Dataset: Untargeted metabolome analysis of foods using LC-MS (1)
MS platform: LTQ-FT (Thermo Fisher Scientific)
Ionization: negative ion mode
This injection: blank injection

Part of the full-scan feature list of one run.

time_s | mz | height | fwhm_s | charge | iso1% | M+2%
3121 | 1104.868 | 8.2e2 | 89 | - | - | -
3127 | 424.966 | 8.2e2 | 34 | - | - | -
3130 | 690.528 | 1.6e3 | 37 | - | - | -
3133 | 690.543 | 2.1e3 | 18 | - | - | -
3139 | 221.843 | 1.0e3 | 91 | - | - | -
3141 | 613.814 | 2.1e3 | 18 | - | - | -
3141 | 502.216 | 7.7e2 | 34 | - | - | -
3148 | 552.446 | 1.4e3 | 62 | - | - | -
3148 | 394.608 | 1.1e3 | 88 | - | - | -
3148 | 219.845 | 1.1e3 | 32 | - | - | -
3148 | 424.959 | 1.1e3 | 10 | - | - | -
3155 | 613.848 | 2.0e3 | 13 | - | - | -
3155 | 690.572 | 2.0e3 | 13 | - | - | -
3155 | 552.463 | 1.4e3 | 32 | - | - | -
3155 | 424.972 | 1.0e3 | 13 | - | - | -
3165 | 690.562 | 2.1e3 | 32 | - | - | -
3165 | 613.835 | 2.0e3 | 29 | - | - | -
3165 | 552.453 | 1.2e3 | 26 | - | - | -
3165 | 394.610 | 8.8e2 | 26 | - | - | -
3168 | 690.546 | 2.0e3 | 16 | - | - | -
3168 | 613.820 | 2.0e3 | 16 | - | - | -
3168 | 789.197 | 1.5e3 | 57 | - | - | -
3168 | 424.955 | 1.1e3 | 13 | - | - | -
3168 | 1381.065 | 1.1e3 | 30 | - | - | -
3168 | 394.601 | 1.1e3 | 13 | - | - | -
3168 | 502.221 | 8.1e2 | 66 | - | - | -
3168 | 920.719 | 7.4e2 | 19 | - | - | -
3174 | 289.148 | 8.0e2 | 39 | - | - | -
3181 | 613.838 | 2.1e3 | 16 | - | - | -
3181 | 552.456 | 1.4e3 | 16 | - | - | -
3181 | 394.615 | 1.2e3 | 39 | - | - | -
3181 | 424.968 | 1.0e3 | 23 | - | - | -
3184 | 613.806 | 1.8e3 | 13 | - | - | -
3194 | 233.122 | 2.4e3 | 56 | - | - | -
3208 | 613.799 | 1.5e3 | 14 | - | - | -
3211 | 424.958 | 1.2e3 | 69 | - | - | -
3214 | 789.190 | 1.6e3 | 62 | - | - | -
3214 | 552.434 | 1.4e3 | 57 | - | - | -
3214 | 1381.052 | 1.1e3 | 52 | - | - | -
3214 | 424.950 | 1.1e3 | 21 | - | - | -
3214 | 357.986 | 9.3e2 | 28 | - | - | -
3218 | 552.447 | 1.1e3 | 33 | - | - | -
3218 | 215.111 | 7.4e2 | 42 | - | - | -
3220 | 690.539 | 2.1e3 | 26 | - | - | -
3224 | 219.846 | 1.2e3 | 82 | - | - | -
3226 | 613.820 | 1.8e3 | 11 | - | - | -
3226 | 1381.069 | 1.1e3 | 123 | - | - | -
3226 | 261.153 | 8.0e2 | 194 | - | - | -
3226 | 247.137 | 7.1e2 | 101 | - | - | -
3229 | 613.844 | 1.1e3 | 32 | - | - | -
3229 | 221.842 | 8.8e2 | 48 | - | - | -
3243 | 552.422 | 9.2e2 | 17 | - | - | -
3243 | 394.586 | 7.9e2 | 24 | - | - | -
3246 | 552.455 | 1.0e3 | 42 | - | - | -
3253 | 690.527 | 1.9e3 | 26 | - | - | -
3253 | 613.806 | 1.8e3 | 17 | - | - | -
3253 | 552.426 | 1.3e3 | 34 | - | - | -
3253 | 424.943 | 9.8e2 | 20 | - | - | -
3253 | 920.696 | 8.4e2 | 20 | - | - | -
3253 | 502.206 | 7.2e2 | 20 | - | - | -
3263 | 552.445 | 1.5e3 | 24 | - | - | -
3263 | 406.902 | 8.6e2 | 88 | - | - | -
3269 | 221.842 | 9.7e2 | 64 | - | - | -
3273 | 690.528 | 2.2e3 | 17 | - | - | -
3273 | 247.137 | 9.2e2 | 48 | - | - | -
3273 | 394.592 | 8.4e2 | 17 | - | - | -
3276 | 460.368 | 8.7e2 | 24 | - | - | -
3280 | 690.547 | 2.1e3 | 34 | - | - | -
3280 | 789.190 | 1.5e3 | 24 | - | - | -
3280 | 394.606 | 1.3e3 | 56 | - | - | -
3280 | 424.958 | 1.1e3 | 20 | - | - | -
3280 | 920.723 | 8.9e2 | 37 | - | - | -
3280 | 1104.853 | 7.7e2 | 109 | - | - | -
3280 | 257.139 | 7.2e2 | 30 | - | - | -
3283 | 613.818 | 2.1e3 | 53 | - | - | -
3283 | 424.951 | 1.1e3 | 14 | - | - | -
3286 | 219.845 | 1.4e3 | 74 | - | - | -
3290 | 613.824 | 2.0e3 | 71 | - | - | -
3290 | 552.417 | 8.3e2 | 31 | - | - | -
3293 | 291.164 | 1.8e3 | 34 | - | - | -
3293 | 690.555 | 1.8e3 | 14 | - | - | -
3293 | 789.204 | 1.3e3 | 14 | - | - | -
3297 | 613.857 | 1.9e3 | 14 | - | - | -
3297 | 690.587 | 1.9e3 | 20 | - | - | -
3297 | 789.238 | 1.6e3 | 27 | - | - | -
3297 | 424.982 | 1.1e3 | 17 | - | - | -
3300 | 789.243 | 1.5e3 | 27 | - | - | -
3307 | 247.137 | 1.1e3 | 37 | - | - | -
3307 | 303.163 | 8.9e2 | 64 | - | - | -
3310 | 789.214 | 1.5e3 | 24 | - | - | -
3313 | 424.967 | 1.1e3 | 30 | - | - | -
3317 | 424.949 | 7.3e2 | 20 | - | - | -
3317 | 502.218 | 7.3e2 | 17 | - | - | -
3320 | 613.807 | 1.5e3 | 10 | - | - | -
3320 | 789.177 | 1.1e3 | 17 | - | - | -
3320 | 552.428 | 9.5e2 | 14 | - | - | -
3324 | 289.148 | 1.4e3 | 37 | - | - | -
3327 | 613.784 | 1.3e3 | 17 | - | - | -
3330 | 299.027 | 1.9e3 | 20 | - | - | -
3330 | 1381.108 | 1.0e3 | 37 | - | - | -
